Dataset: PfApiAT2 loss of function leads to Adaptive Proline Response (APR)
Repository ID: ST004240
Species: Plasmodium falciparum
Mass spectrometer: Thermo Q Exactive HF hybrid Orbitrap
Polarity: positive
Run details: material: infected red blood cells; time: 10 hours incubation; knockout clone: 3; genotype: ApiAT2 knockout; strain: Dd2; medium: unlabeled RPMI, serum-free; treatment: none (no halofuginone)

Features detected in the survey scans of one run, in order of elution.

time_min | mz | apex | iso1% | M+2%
11.41 | 186.213 | 6.1e5 | - | -
11.41 | 185.071 | 4.6e5 | - | -
11.41 | 389.120 | 4.4e5 | - | -
11.41 | 125.000 | 2.7e5 | - | -
11.41 | 268.025 | 2.3e5 | - | -
11.42 | 391.283 | 2.2e5 | - | -
11.43 | 118.065 | 8.2e5 | - | -
11.43 | 214.079 | 3.9e5 | - | -
11.44 | 116.071 | 2.1e5 | - | -
11.46 | 214.080 | 3.9e5 | - | -
11.46 | 130.086 | 6.4e5 | - | -
11.46 | 84.960 | 5.6e5 | - | -
11.46 | 186.214 | 5.2e5 | - | -
11.46 | 228.037 | 4.0e5 | - | -
11.46 | 187.218 | 2.9e5 | - | -
11.46 | 190.156 | 2.2e5 | - | -
11.47 | 75.092 | 4.4e5 | - | -
11.49 | 125.986 | 1.2e6 | - | -
11.49 | 118.086 | 1.6e6 | - | -
11.49 | 186.213 | 5.5e5 | - | -
11.49 | 186.229 | 5.5e5 | - | -
11.49 | 187.218 | 3.0e5 | - | -
11.50 | 146.159 | 5.3e5 | - | -
11.51 | 184.066 | 4.3e5 | - | -
11.52 | 214.647 | 2.7e5 | 35 | -
11.52 | 184.066 | 3.4e5 | - | -
11.53 | 90.091 | 9.9e5 | - | -
11.53 | 124.087 | 6.1e5 | 7 | -
11.53 | 120.102 | 5.2e5 | - | -
11.53 | 407.412 | 4.8e5 | 23 | -
11.53 | 96.044 | 4.4e5 | - | -
11.53 | 111.055 | 4.2e5 | - | -
11.53 | 117.102 | 3.0e5 | - | -
11.53 | 195.123 | 3.0e5 | - | -
11.53 | 153.063 | 3.0e5 | - | -
11.53 | 151.096 | 2.5e5 | - | -
11.53 | 110.060 | 2.1e5 | - | -
11.53 | 86.096 | 9.6e5 | - | -
11.53 | 83.060 | 5.4e5 | - | -
11.53 | 147.076 | 3.6e5 | - | -
11.53 | 184.986 | 2.9e5 | - | -
11.53 | 125.071 | 2.3e5 | - | -
11.53 | 131.081 | 2.2e5 | - | -
11.53 | 125.986 | 1.2e6 | - | -
11.53 | 141.958 | 6.3e5 | - | -
11.53 | 161.165 | 5.2e5 | - | -
11.53 | 114.092 | 4.5e5 | - | -
11.53 | 116.071 | 2.2e5 | - | -
11.56 | 186.229 | 5.3e5 | - | -
11.57 | 104.107 | 1.6e6 | - | -
11.58 | 187.218 | 3.1e5 | - | -
11.58 | 216.096 | 2.9e5 | - | -
11.61 | 125.986 | 1.3e6 | - | -
11.61 | 186.213 | 5.7e5 | - | -
11.61 | 146.980 | 3.8e5 | - | -
11.62 | 186.213 | 6.9e5 | - | -
11.63 | 146.159 | 5.6e5 | - | -
11.65 | 215.089 | 3.1e5 | - | -
11.65 | 146.159 | 5.7e5 | - | -
11.65 | 184.065 | 2.4e5 | - | -
11.65 | 125.986 | 1.2e6 | - | -
11.65 | 252.163 | 5.7e5 | - | -
11.65 | 146.159 | 5.5e5 | - | -
11.66 | 146.154 | 2.1e5 | - | -
11.67 | 186.230 | 5.8e5 | - | -
11.67 | 187.218 | 3.2e5 | - | -
11.67 | 184.082 | 2.5e5 | - | -
11.68 | 180.132 | 2.7e5 | - | -
11.68 | 75.092 | 3.5e5 | - | -
11.69 | 125.986 | 1.4e6 | 4 | -
11.69 | 186.213 | 6.4e5 | - | -
11.69 | 187.218 | 3.4e5 | - | -
11.69 | 335.046 | 2.4e5 | - | -
11.69 | 334.044 | 2.1e5 | - | -
11.73 | 489.114 | 1.1e6 | - | -
11.74 | 75.092 | 2.5e5 | - | -
11.74 | 186.214 | 5.3e5 | - | -
11.74 | 214.081 | 3.8e5 | - | -
11.78 | 75.092 | 2.9e5 | - | -
11.78 | 187.218 | 2.8e5 | - | -
11.81 | 146.159 | 4.6e5 | - | -
11.81 | 112.112 | 1.3e6 | - | -
11.81 | 186.213 | 6.0e5 | - | -
11.81 | 422.128 | 3.2e5 | 22 | -
11.82 | 187.218 | 3.1e5 | - | -
11.82 | 112.112 | 1.3e6 | - | -
11.82 | 146.159 | 4.2e5 | - | -
11.82 | 146.160 | 3.6e5 | - | -
11.82 | 186.233 | 3.0e5 | - | -
11.82 | 146.173 | 2.2e5 | - | -
11.84 | 118.086 | 1.6e6 | - | -
11.85 | 72.081 | 1.5e6 | - | -
11.86 | 112.112 | 1.3e6 | - | -
11.89 | 124.087 | 5.3e5 | - | -
11.89 | 112.112 | 1.4e6 | - | -
11.89 | 125.986 | 1.2e6 | - | -
11.89 | 187.218 | 3.1e5 | - | -
11.90 | 72.081 | 1.2e6 | - | -
11.91 | 72.081 | 1.5e6 | - | -
11.91 | 118.065 | 7.6e5 | - | -
